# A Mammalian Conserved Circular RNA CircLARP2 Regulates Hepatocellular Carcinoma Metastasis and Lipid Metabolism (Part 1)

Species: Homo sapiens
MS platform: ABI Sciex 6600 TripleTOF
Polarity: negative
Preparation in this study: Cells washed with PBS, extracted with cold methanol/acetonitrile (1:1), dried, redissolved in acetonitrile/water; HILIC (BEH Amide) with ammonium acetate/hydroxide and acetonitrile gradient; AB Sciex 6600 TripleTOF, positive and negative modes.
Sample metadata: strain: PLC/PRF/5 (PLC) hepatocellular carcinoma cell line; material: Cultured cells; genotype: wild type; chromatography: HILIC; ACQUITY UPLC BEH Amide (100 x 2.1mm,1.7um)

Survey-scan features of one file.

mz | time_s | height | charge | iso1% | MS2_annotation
251.003 | 405 | 6.8e3 | 1 | 10 |
335.074 | 407 | 2.2e4 | 1 | 9 |
132.030 | 407 | 1.1e4 | 1 | 6 |
243.062 | 407 | 9.8e3 | 1 | 9 |
664.118 | 408 | 1.5e4 | 1 | 24 |
428.214 | 410 | 3.7e4 | 1 | 16 | C18H30N5O7-
435.172 | 410 | 2.4e4 | 1 | 16 | C16H27N4O10-
302.098 | 411 | 6.5e4 | 1 | 9 | C11H16N3O7-
231.099 | 411 | 2.4e4 | 1 | 6 | C9H15N2O5-
506.211 | 411 | 7.0e3 | 1 | 22 |
154.062 | 412 | 6.4e4 | 1 | 6 |
160.061 | 412 | 8.7e3 | - | - |
361.172 | 414 | 1.3e4 | - | - |
61.988 | 414 | 1.2e4 | - | - |
225.099 | 414 | 2.7e4 | 1 | 9 | C9H13N4O3-
333.060 | 414 | 8.3e3 | 1 | 12 | C9H18O11P-
536.220 | 414 | 6.9e3 | 1 | 24 |
353.059 | 415 | 5.7e4 | 1 | 10 |
375.039 | 415 | 9.4e3 | 1 | 16 |
307.113 | 418 | 2.1e4 | 1 | 13 | C11H19N2O8-
492.195 | 419 | 1.8e4 | 1 | 17 |
247.093 | 421 | 5.3e4 | 1 | 8 |
421.157 | 422 | 2.6e4 | 1 | 16 |
258.039 | 422 | 1.5e4 | - | - |
133.014 | 423 | 3.6e4 | - | - | Malic acid, C4H6O5 [M-H]-
203.067 | 425 | 1.5e4 | 1 | 8 | C7H11N2O5-
128.035 | 425 | 1.4e4 | - | - |
185.056 | 426 | 2.9e4 | 1 | 8 |
522.205 | 426 | 1.0e4 | 1 | 21 |
129.019 | 426 | 2.4e4 | 1 | 6 |
173.009 | 426 | 2.3e4 | - | - |
85.030 | 426 | 1.0e4 | - | - |
233.078 | 429 | 3.1e4 | 1 | 8 |
478.179 | 429 | 1.2e4 | 1 | 19 | C17H28N5O11-
405.161 | 430 | 1.7e4 | 1 | 17 | C15H25N4O9-
448.165 | 430 | 8.1e3 | 1 | 25 |
217.082 | 431 | 7.4e3 | - | - | C8H13N2O5-
343.090 | 432 | 3.6e4 | - | - |
260.089 | 432 | 1.1e4 | - | - | C9H14N3O6-
229.083 | 432 | 1.7e4 | - | - |
296.037 | 433 | 6.7e4 | 1 | 9 | C8H14N3O5S2-
243.027 | 434 | 1.6e5 | 1 | 5 |
60.993 | 434 | 9.4e3 | - | - |
604.058 | 435 | 2.5e4 | 1 | 20 |
487.062 | 435 | 2.5e4 | 1 | 13 |
563.032 | 435 | 1.2e4 | - | - |
540.052 | 436 | 3.2e5 | 1 | 15 |
96.960 | 436 | 7.9e4 | - | - |
522.041 | 436 | 6.2e4 | - | - | C15H18N5O12P2-
558.064 | 436 | 5.7e4 | 1 | 15 | Adenosine 5'-diphosphoribose, C15H23N5O14P2 [M-H]-
340.996 | 436 | 5.4e4 | - | - |
79.957 | 436 | 8.1e3 | - | - |
662.104 | 436 | 2.4e4 | 1 | 27 |
422.025 | 436 | 1.7e4 | - | - |
760.071 | 436 | 8.8e3 | - | - |
300.038 | 438 | 1.6e4 | - | - |
499.019 | 438 | 2.9e4 | - | - |
578.979 | 439 | 1.1e4 | - | - |
402.996 | 440 | 7.7e5 | 1 | 11 |
333.059 | 440 | 1.5e5 | - | - | C9H18O11P-
628.057 | 440 | 3.5e4 | 1 | 50 |
604.166 | 440 | 2.6e4 | 1 | 27 |
334.057 | 440 | 2.1e4 | - | - |
202.070 | 440 | 1.5e4 | - | - |
562.930 | 440 | 1.2e4 | - | - |
606.072 | 440 | 1.4e7 | 1 | 14 |
806.997 | 440 | 2.2e5 | 1 | 22 |
482.959 | 440 | 9.1e4 | 1 | 16 |
809.157 | 440 | 5.1e4 | 1 | 37 |
1010.076 | 440 | 3.1e4 | - | - |
464.949 | 440 | 1.5e4 | - | - |
788.989 | 440 | 1.3e4 | - | - |
564.079 | 440 | 9.0e3 | - | - |
384.985 | 440 | 7.6e3 | - | - |
709.019 | 441 | 4.0e4 | - | - |
202.074 | 441 | 1.2e4 | - | - |
441.973 | 441 | 8.9e3 | - | - |
238.891 | 442 | 6.5e4 | - | - |
494.046 | 442 | 1.7e4 | - | - |
684.054 | 442 | 1.4e4 | - | - |
632.072 | 442 | 9.7e3 | - | - |
428.028 | 445 | 8.9e3 | - | - |
710.056 | 445 | 7.7e3 | - | - |
535.038 | 445 | 8.7e4 | 1 | 16 | C14H21N2O16P2-
622.069 | 445 | 9.4e3 | 1 | 28 |
296.037 | 447 | 1.7e4 | - | - | C8H14N3O5S2-
436.155 | 447 | 8.0e3 | - | - |
110.985 | 448 | 1.4e4 | - | - |
133.014 | 448 | 9.2e3 | 1 | 8 | Malic acid, C4H6O5 [M-H]-
189.052 | 449 | 1.6e4 | - | - |
78.958 | 449 | 1.5e5 | - | - |
346.056 | 449 | 1.0e5 | 1 | 11 |
290.089 | 449 | 2.5e4 | 1 | 14 | C11H16NO8-
497.102 | 449 | 7.5e3 | - | - |
613.138 | 450 | 3.0e5 | 1 | 16 |
322.043 | 450 | 7.2e4 | - | - |
305.044 | 450 | 4.5e4 | 1 | 11 |
402.079 | 450 | 3.2e4 | 1 | 11 |
171.007 | 450 | 2.1e4 | - | - |
462.101 | 450 | 1.8e4 | - | - |
